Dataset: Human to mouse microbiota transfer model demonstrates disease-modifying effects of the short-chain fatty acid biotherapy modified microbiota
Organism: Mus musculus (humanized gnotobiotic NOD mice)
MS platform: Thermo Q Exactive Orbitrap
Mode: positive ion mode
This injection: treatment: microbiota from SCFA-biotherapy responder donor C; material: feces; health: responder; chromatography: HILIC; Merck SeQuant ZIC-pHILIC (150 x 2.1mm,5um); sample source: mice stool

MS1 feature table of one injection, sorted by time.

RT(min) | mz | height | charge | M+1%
4.63 | 368.2179 | 9.0e5 | - | -
4.64 | 239.1496 | 2.3e6 | - | -
4.64 | 256.1761 | 2.0e6 | - | -
4.64 | 395.2433 | 1.4e6 | - | -
4.64 | 477.2723 | 1.4e6 | - | -
4.64 | 357.2060 | 1.2e6 | - | -
4.64 | 348.1453 | 1.1e6 | - | -
4.64 | 338.1601 | 9.8e5 | - | -
4.64 | 390.2012 | 9.6e5 | - | -
4.64 | 378.1557 | 9.3e5 | - | -
4.66 | 448.2809 | 3.3e6 | 1 | 28
4.66 | 411.2379 | 2.7e6 | - | -
4.66 | 386.2536 | 1.7e6 | - | -
4.66 | 285.1824 | 1.3e6 | - | -
4.67 | 621.3136 | 4.3e6 | 1 | 36
4.67 | 410.2553 | 1.4e6 | - | -
4.67 | 442.2440 | 1.0e6 | - | -
4.67 | 389.2531 | 1.0e6 | - | -
4.67 | 510.3260 | 1.0e6 | - | -
4.67 | 292.1993 | 9.6e5 | - | -
4.67 | 389.1716 | 9.1e5 | - | -
4.67 | 413.2519 | 8.9e5 | - | -
4.69 | 311.2223 | 3.7e6 | 1 | 19
4.69 | 541.2662 | 3.7e6 | - | -
4.69 | 603.3037 | 3.6e6 | 1 | 40
4.69 | 460.2915 | 3.5e6 | - | -
4.69 | 468.3078 | 3.1e6 | - | -
4.69 | 349.2591 | 3.0e6 | - | -
4.69 | 345.2273 | 2.6e6 | - | -
4.69 | 450.2969 | 2.6e6 | - | -
4.69 | 378.2494 | 2.5e6 | - | -
4.69 | 607.3137 | 2.4e6 | 1 | 44
4.69 | 446.2739 | 2.4e6 | - | -
4.69 | 251.1648 | 2.3e6 | - | -
4.69 | 325.2009 | 2.3e6 | - | -
4.69 | 402.2494 | 2.2e6 | - | -
4.69 | 609.3294 | 2.2e6 | - | -
4.69 | 423.2751 | 2.1e6 | - | -
4.69 | 329.2325 | 2.0e6 | - | -
4.69 | 458.2767 | 1.9e6 | - | -
4.69 | 504.2930 | 1.8e6 | - | -
4.69 | 462.2624 | 1.8e6 | - | -
4.69 | 369.2270 | 1.5e6 | - | -
4.69 | 404.2643 | 1.5e6 | - | -
4.69 | 351.2167 | 1.4e6 | - | -
4.69 | 336.1930 | 1.4e6 | - | -
4.69 | 408.2415 | 1.4e6 | - | -
4.69 | 547.3108 | 1.4e6 | - | -
4.69 | 444.2128 | 1.3e6 | - | -
4.69 | 364.1877 | 1.3e6 | - | -
4.69 | 361.2220 | 1.1e6 | - | -
4.69 | 434.2566 | 1.1e6 | - | -
4.69 | 468.2132 | 1.1e6 | - | -
4.69 | 441.2245 | 1.1e6 | - | -
4.69 | 294.2151 | 1.0e6 | - | -
4.69 | 436.2919 | 9.8e5 | - | -
4.69 | 221.1543 | 9.8e5 | - | -
4.69 | 451.2090 | 9.6e5 | - | -
4.69 | 496.3060 | 9.5e5 | - | -
4.69 | 350.2079 | 9.4e5 | - | -
4.69 | 257.1752 | 8.9e5 | - | -
4.70 | 542.2714 | 3.9e6 | - | -
4.70 | 412.2419 | 2.1e6 | - | -
4.70 | 650.3403 | 1.3e6 | - | -
4.70 | 466.2920 | 1.3e6 | - | -
4.70 | 589.2889 | 1.2e6 | - | -
4.70 | 414.2513 | 1.1e6 | - | -
4.70 | 511.2561 | 9.5e5 | - | -
4.76 | 241.0713 | 1.3e6 | - | -
4.78 | 339.2898 | 9.7e5 | - | -
4.78 | 696.3140 | 8.8e5 | - | -
4.81 | 341.1708 | 3.5e6 | - | -
4.81 | 379.2839 | 1.1e6 | - | -
4.81 | 256.2640 | 1.0e6 | - | -
4.81 | 283.2831 | 9.9e5 | - | -
4.81 | 368.2169 | 9.0e5 | - | -
4.84 | 458.3718 | 3.2e6 | - | -
4.84 | 424.3069 | 2.5e6 | - | -
4.84 | 377.2673 | 1.8e6 | - | -
4.84 | 391.2869 | 1.6e6 | - | -
4.84 | 413.3786 | 1.2e6 | - | -
4.84 | 489.3582 | 1.1e6 | - | -
4.85 | 471.3476 | 4.0e6 | - | -
4.85 | 624.4479 | 1.0e6 | - | -
4.85 | 424.3666 | 1.0e6 | - | -
4.85 | 273.0763 | 9.7e5 | - | -
4.85 | 431.2791 | 9.4e5 | - | -
4.87 | 316.1555 | 9.2e5 | - | -
4.87 | 492.3759 | 9.1e5 | - | -
4.88 | 549.3240 | 1.5e6 | - | -
4.88 | 504.2925 | 1.1e6 | - | -
4.88 | 325.1549 | 9.4e5 | - | -
4.88 | 313.1771 | 9.4e5 | - | -
4.88 | 380.2172 | 9.1e5 | - | -
4.88 | 488.3749 | 9.1e5 | - | -
4.90 | 407.2396 | 3.9e6 | - | -
4.90 | 327.2175 | 3.9e6 | - | -
4.90 | 265.1556 | 1.6e6 | - | -
4.90 | 338.1776 | 1.1e6 | - | -
4.90 | 630.2985 | 1.0e6 | - | -
4.90 | 442.2449 | 9.9e5 | - | -
4.90 | 411.3626 | 9.0e5 | - | -
4.91 | 227.1286 | 2.6e6 | - | -
4.91 | 375.2168 | 2.4e6 | - | -
4.91 | 334.1777 | 2.0e6 | - | -
4.91 | 611.2669 | 1.8e6 | - | -
4.91 | 388.1879 | 1.8e6 | - | -
4.91 | 444.2602 | 1.7e6 | - | -
4.91 | 328.2224 | 1.6e6 | - | -
4.91 | 360.2381 | 1.6e6 | - | -
4.91 | 137.0964 | 1.5e6 | - | -
4.91 | 324.1931 | 1.5e6 | - | -
4.91 | 195.1386 | 1.5e6 | - | -
4.91 | 524.2612 | 1.3e6 | - | -
4.91 | 350.2079 | 1.2e6 | - | -
4.91 | 373.2756 | 1.2e6 | - | -
4.91 | 239.1645 | 1.2e6 | - | -
4.91 | 312.2258 | 1.1e6 | - | -
4.91 | 441.2258 | 1.1e6 | - | -
4.91 | 379.3063 | 1.0e6 | - | -
4.91 | 532.2969 | 1.0e6 | - | -
4.91 | 448.1718 | 9.6e5 | - | -
4.91 | 460.2545 | 9.5e5 | - | -
4.91 | 316.2244 | 9.1e5 | - | -
4.91 | 458.2760 | 9.0e5 | - | -
4.93 | 351.1550 | 4.6e6 | 1 | 17
4.93 | 393.2261 | 3.6e6 | 1 | 42
4.93 | 556.2993 | 2.8e6 | 1 | 33
4.93 | 319.1660 | 1.9e6 | - | -
4.93 | 343.2118 | 1.9e6 | - | -
4.93 | 332.2194 | 1.6e6 | - | -
4.93 | 389.1715 | 1.6e6 | - | -
4.93 | 300.1810 | 1.4e6 | - | -
4.93 | 417.2027 | 1.4e6 | - | -
4.93 | 348.1927 | 1.3e6 | - | -
4.93 | 249.1854 | 1.3e6 | - | -
4.93 | 300.2022 | 1.2e6 | - | -
4.93 | 409.2216 | 1.2e6 | - | -
4.93 | 466.2920 | 1.1e6 | - | -
4.93 | 379.1873 | 1.1e6 | - | -
4.93 | 283.1539 | 9.7e5 | - | -
4.93 | 387.2384 | 9.4e5 | - | -
4.94 | 231.1708 | 4.9e6 | - | -
4.94 | 541.2671 | 4.5e6 | - | -
4.94 | 378.2493 | 4.1e6 | - | -
4.94 | 307.1661 | 1.9e6 | - | -
4.94 | 263.1404 | 1.9e6 | - | -
4.94 | 336.1925 | 1.8e6 | - | -
4.94 | 444.2124 | 1.7e6 | - | -
4.94 | 490.2783 | 1.6e6 | - | -
4.94 | 367.2103 | 1.5e6 | - | -
4.94 | 273.1842 | 1.5e6 | - | -
4.94 | 219.1387 | 1.5e6 | - | -
4.94 | 522.2474 | 1.5e6 | - | -
4.94 | 495.2471 | 1.4e6 | - | -
4.94 | 424.2083 | 1.4e6 | - | -
4.94 | 275.1613 | 1.3e6 | - | -
4.94 | 437.1937 | 1.3e6 | - | -
4.94 | 361.2225 | 1.3e6 | - | -
4.94 | 288.1807 | 1.3e6 | - | -
4.94 | 271.1665 | 1.3e6 | - | -
4.94 | 237.1492 | 1.2e6 | - | -
4.94 | 361.1763 | 1.1e6 | - | -
4.94 | 511.2555 | 1.1e6 | - | -
4.94 | 450.1766 | 1.1e6 | - | -
4.94 | 507.2824 | 1.1e6 | - | -
4.94 | 366.2033 | 9.9e5 | - | -
4.94 | 409.1974 | 9.8e5 | - | -
4.94 | 407.1820 | 9.7e5 | - | -
4.94 | 275.1859 | 9.5e5 | - | -
4.94 | 605.3405 | 9.5e5 | - | -
4.94 | 451.2089 | 9.4e5 | - | -
4.94 | 273.1700 | 9.2e5 | - | -
4.96 | 245.1390 | 2.1e6 | - | -
4.96 | 244.2020 | 1.7e6 | - | -
4.96 | 362.1714 | 1.5e6 | - | -
4.96 | 307.1910 | 1.3e6 | - | -
4.96 | 373.1990 | 1.2e6 | - | -
4.96 | 299.1609 | 1.1e6 | - | -
4.96 | 326.1740 | 9.8e5 | - | -
4.96 | 191.0856 | 9.7e5 | - | -
4.96 | 410.2266 | 9.5e5 | - | -
4.96 | 376.2322 | 9.5e5 | - | -
4.96 | 479.2517 | 9.5e5 | - | -
4.97 | 452.2402 | 3.4e6 | - | -
4.97 | 347.1605 | 1.6e6 | - | -
4.97 | 302.2084 | 1.6e6 | - | -
4.97 | 351.1923 | 1.4e6 | - | -
4.97 | 343.1877 | 1.0e6 | - | -
4.97 | 267.1596 | 1.0e6 | - | -
4.99 | 408.2129 | 1.3e6 | - | -
5.00 | 232.0976 | 1.5e6 | - | -
5.00 | 412.2096 | 1.2e6 | - | -
5.00 | 456.2134 | 1.0e6 | - | -
5.00 | 358.1982 | 9.4e5 | - | -
5.02 | 369.1659 | 2.3e6 | - | -
5.02 | 272.1863 | 1.7e6 | - | -
5.02 | 406.2063 | 1.0e6 | - | -
5.02 | 417.1696 | 9.6e5 | - | -
5.03 | 395.1813 | 2.4e6 | - | -
5.03 | 325.1761 | 2.0e6 | - | -
5.03 | 364.1877 | 1.5e6 | - | -
5.03 | 256.1762 | 1.4e6 | - | -
5.03 | 363.2383 | 1.4e6 | - | -
5.03 | 453.2374 | 1.4e6 | - | -
5.03 | 255.1595 | 1.2e6 | - | -
5.03 | 356.1885 | 1.1e6 | - | -
5.03 | 442.1986 | 9.9e5 | - | -
5.03 | 392.1871 | 8.8e5 | - | -
5.05 | 325.1387 | 2.0e6 | - | -
5.05 | 380.2645 | 1.8e6 | - | -
5.05 | 309.1817 | 1.5e6 | - | -
5.05 | 244.0977 | 1.3e6 | - | -
5.05 | 381.1662 | 1.1e6 | - | -
5.05 | 346.1880 | 1.0e6 | - | -
5.05 | 396.2147 | 9.5e5 | - | -
5.06 | 614.2859 | 3.2e6 | 1 | 50
5.06 | 337.1767 | 2.2e6 | - | -
5.06 | 363.1553 | 2.1e6 | - | -
5.06 | 304.1185 | 1.2e6 | - | -
5.06 | 450.2240 | 1.2e6 | - | -
5.06 | 441.2010 | 1.1e6 | - | -
5.06 | 298.1776 | 1.0e6 | - | -
5.06 | 432.1668 | 8.9e5 | - | -
5.08 | 355.1869 | 4.6e6 | - | -
5.08 | 321.1457 | 2.6e6 | - | -
5.08 | 435.2246 | 2.2e6 | - | -
5.08 | 506.2801 | 2.0e6 | - | -
5.08 | 376.1407 | 1.5e6 | - | -
5.08 | 423.1777 | 1.3e6 | - | -
5.08 | 340.1883 | 1.1e6 | - | -
5.08 | 281.1141 | 1.1e6 | - | -
5.08 | 283.1539 | 9.2e5 | - | -
5.09 | 269.1507 | 2.3e6 | - | -
5.09 | 448.2221 | 1.5e6 | - | -
5.09 | 658.1980 | 1.5e6 | - | -
5.09 | 394.1972 | 1.4e6 | - | -
5.09 | 322.1776 | 1.3e6 | - | -
5.09 | 348.1449 | 1.2e6 | - | -
5.09 | 230.0850 | 1.2e6 | - | -
5.09 | 194.1182 | 1.0e6 | - | -
5.09 | 197.1181 | 9.8e5 | - | -
5.09 | 271.1538 | 9.7e5 | - | -
5.09 | 352.1755 | 9.6e5 | - | -
5.09 | 276.1233 | 9.5e5 | - | -
5.09 | 181.1230 | 9.5e5 | - | -
5.11 | 209.1181 | 2.2e6 | - | -
5.11 | 283.1290 | 1.8e6 | - | -
5.11 | 379.2096 | 1.3e6 | - | -
5.11 | 393.1680 | 1.3e6 | - | -
5.11 | 375.1562 | 1.2e6 | - | -
5.11 | 320.1627 | 1.2e6 | - | -
5.11 | 385.2214 | 1.1e6 | - | -
5.11 | 389.1938 | 9.5e5 | - | -
5.12 | 336.1434 | 2.6e6 | - | -
5.12 | 401.1421 | 1.5e6 | - | -
5.12 | 337.1404 | 1.5e6 | - | -
5.12 | 319.1291 | 1.4e6 | - | -
5.12 | 232.1550 | 1.2e6 | - | -
5.12 | 367.1876 | 1.0e6 | - | -
5.12 | 394.1503 | 1.0e6 | - | -
5.12 | 438.2244 | 9.1e5 | - | -
5.12 | 411.2374 | 8.8e5 | - | -
5.14 | 222.1131 | 2.5e6 | - | -
5.14 | 476.4109 | 1.7e6 | - | -
5.14 | 242.1143 | 1.7e6 | - | -
5.14 | 365.1713 | 1.3e6 | - | -
5.14 | 296.1622 | 1.3e6 | - | -
5.14 | 268.1664 | 1.3e6 | - | -
5.14 | 917.7590 | 1.2e6 | - | -
5.14 | 378.1550 | 1.2e6 | - | -
5.14 | 240.0695 | 1.1e6 | - | -
5.14 | 247.1546 | 9.4e5 | - | -
5.14 | 348.1089 | 8.9e5 | - | -
5.16 | 279.1346 | 2.3e6 | - | -
5.16 | 334.1282 | 2.0e6 | - | -
5.16 | 364.1389 | 2.0e6 | - | -
5.16 | 239.1501 | 2.0e6 | - | -
5.16 | 310.2745 | 1.9e6 | - | -
5.16 | 353.1709 | 1.9e6 | - | -
5.16 | 273.1243 | 1.9e6 | - | -
5.16 | 333.1450 | 1.7e6 | - | -
5.16 | 212.1287 | 1.6e6 | - | -
5.16 | 217.1560 | 1.5e6 | - | -
5.16 | 167.1072 | 1.1e6 | - | -
5.16 | 328.1392 | 1.1e6 | - | -
5.16 | 420.1659 | 1.1e6 | - | -
5.16 | 310.1644 | 1.0e6 | - | -
5.16 | 253.1437 | 1.0e6 | - | -
5.16 | 291.1337 | 9.3e5 | - | -
5.16 | 245.1503 | 9.1e5 | - | -
5.17 | 335.1606 | 3.0e6 | - | -
5.17 | 306.1338 | 3.0e6 | - | -
5.17 | 362.1239 | 1.6e6 | - | -
5.17 | 488.3744 | 1.6e6 | - | -
5.17 | 224.1286 | 1.3e6 | - | -
5.17 | 302.1033 | 1.1e6 | - | -
5.19 | 309.1589 | 1.9e6 | - | -
5.19 | 293.1502 | 1.5e6 | - | -
5.19 | 391.1527 | 1.1e6 | - | -
5.19 | 317.1145 | 1.1e6 | - | -
5.19 | 249.1253 | 1.1e6 | - | -
5.19 | 273.1455 | 1.1e6 | - | -
5.19 | 316.1553 | 1.0e6 | - | -
5.20 | 311.1605 | 3.3e6 | - | -
5.20 | 297.1813 | 2.9e6 | - | -
5.20 | 323.1603 | 2.3e6 | - | -
5.20 | 274.1079 | 2.0e6 | - | -
5.20 | 304.2124 | 1.9e6 | - | -
5.20 | 338.1604 | 1.4e6 | - | -
5.20 | 212.1497 | 1.3e6 | - | -
5.20 | 230.1389 | 1.0e6 | - | -
5.20 | 383.3313 | 9.6e5 | - | -
5.20 | 329.1712 | 9.5e5 | - | -
5.20 | 313.1395 | 9.0e5 | - | -
5.20 | 278.1388 | 8.9e5 | - | -
5.22 | 238.0715 | 5.2e6 | - | -
5.22 | 229.1554 | 2.5e6 | - | -
5.22 | 492.4067 | 1.3e6 | - | -
5.22 | 288.1438 | 1.2e6 | - | -
5.22 | 346.1290 | 1.0e6 | - | -
5.22 | 261.1455 | 1.0e6 | - | -
5.22 | 332.1500 | 1.0e6 | - | -
5.22 | 396.1291 | 9.0e5 | - | -
5.23 | 208.0974 | 1.5e6 | - | -
5.23 | 933.7537 | 1.1e6 | - | -
5.23 | 373.1413 | 1.1e6 | - | -
5.23 | 227.1394 | 1.0e6 | - | -
5.23 | 276.1813 | 9.5e5 | - | -
5.23 | 343.1302 | 9.4e5 | - | -
5.25 | 254.1141 | 2.6e6 | - | -
5.25 | 265.0975 | 2.4e6 | - | -
5.25 | 308.1495 | 2.0e6 | - | -
5.25 | 409.1642 | 1.9e6 | - | -
5.25 | 263.1029 | 1.7e6 | - | -
5.25 | 312.1587 | 9.2e5 | - | -
5.25 | 370.1489 | 8.8e5 | - | -
5.26 | 188.1287 | 3.4e6 | - | -
5.26 | 377.1709 | 3.4e6 | - | -
5.26 | 366.1549 | 1.7e6 | - | -
5.26 | 259.1291 | 1.3e6 | - | -
5.26 | 390.1559 | 1.1e6 | - | -
5.26 | 240.1432 | 8.8e5 | - | -
5.26 | 392.1343 | 8.8e5 | - | -
5.28 | 206.0838 | 2.0e6 | - | -
5.28 | 278.1021 | 1.8e6 | - | -
5.28 | 339.1553 | 1.4e6 | - | -
5.28 | 367.1509 | 1.3e6 | - | -
5.28 | 242.1390 | 1.1e6 | - | -
5.28 | 284.1491 | 1.0e6 | - | -
5.29 | 295.1657 | 3.9e6 | - | -
5.29 | 299.1258 | 1.0e6 | - | -
5.31 | 327.1549 | 2.5e6 | - | -
5.31 | 424.3661 | 1.8e6 | - | -
5.31 | 255.1552 | 1.1e6 | - | -
5.31 | 408.1663 | 1.1e6 | - | -
5.31 | 247.1085 | 9.4e5 | - | -
5.32 | 296.1491 | 1.6e6 | - | -
5.32 | 133.1015 | 1.6e6 | - | -
5.32 | 258.0801 | 1.1e6 | - | -
5.34 | 329.1140 | 1.5e6 | - | -
5.34 | 276.1450 | 1.0e6 | - | -
5.34 | 345.1449 | 8.8e5 | - | -
5.35 | 467.2511 | 3.6e6 | 1 | 29
5.35 | 299.1722 | 1.6e6 | - | -
5.35 | 328.1387 | 1.4e6 | - | -
5.37 | 246.1704 | 4.9e6 | - | -
5.37 | 338.1231 | 1.7e6 | - | -
5.37 | 283.1660 | 1.0e6 | - | -
5.37 | 236.1735 | 9.4e5 | - | -
5.38 | 228.1598 | 1.3e6 | - | -
5.38 | 154.0866 | 1.1e6 | - | -
5.38 | 482.3997 | 1.0e6 | - | -
5.38 | 378.1745 | 9.1e5 | - | -
5.40 | 339.1931 | 1.1e6 | - | -
5.41 | 223.1697 | 2.8e6 | - | -
5.41 | 301.1768 | 1.2e6 | - | -
5.43 | 235.1697 | 4.4e6 | - | -
5.43 | 271.1908 | 2.5e6 | - | -
5.46 | 171.1132 | 2.6e6 | - | -
5.46 | 220.0897 | 9.2e5 | - | -
5.47 | 460.3866 | 1.3e6 | - | -
5.47 | 248.1862 | 9.8e5 | - | -
5.47 | 476.3810 | 8.9e5 | - | -
5.47 | 437.1936 | 8.8e5 | - | -
5.49 | 273.0871 | 1.1e6 | - | -
5.50 | 456.3561 | 2.2e6 | - | -
5.50 | 350.1230 | 1.9e6 | - | -
5.52 | 459.3828 | 3.9e6 | - | -
5.53 | 285.1459 | 1.2e6 | - | -
5.55 | 221.0923 | 9.3e5 | - | -
5.60 | 121.0651 | 1.1e6 | - | -
5.61 | 104.0707 | 1.3e6 | - | -
5.63 | 624.4475 | 1.3e6 | - | -
5.63 | 351.1686 | 8.9e5 | - | -
5.64 | 509.4039 | 1.1e6 | - | -
5.66 | 492.3762 | 1.9e6 | - | -
5.66 | 421.3468 | 1.1e6 | - | -
5.66 | 295.0810 | 8.9e5 | - | -
5.69 | 440.3609 | 2.0e6 | - | -
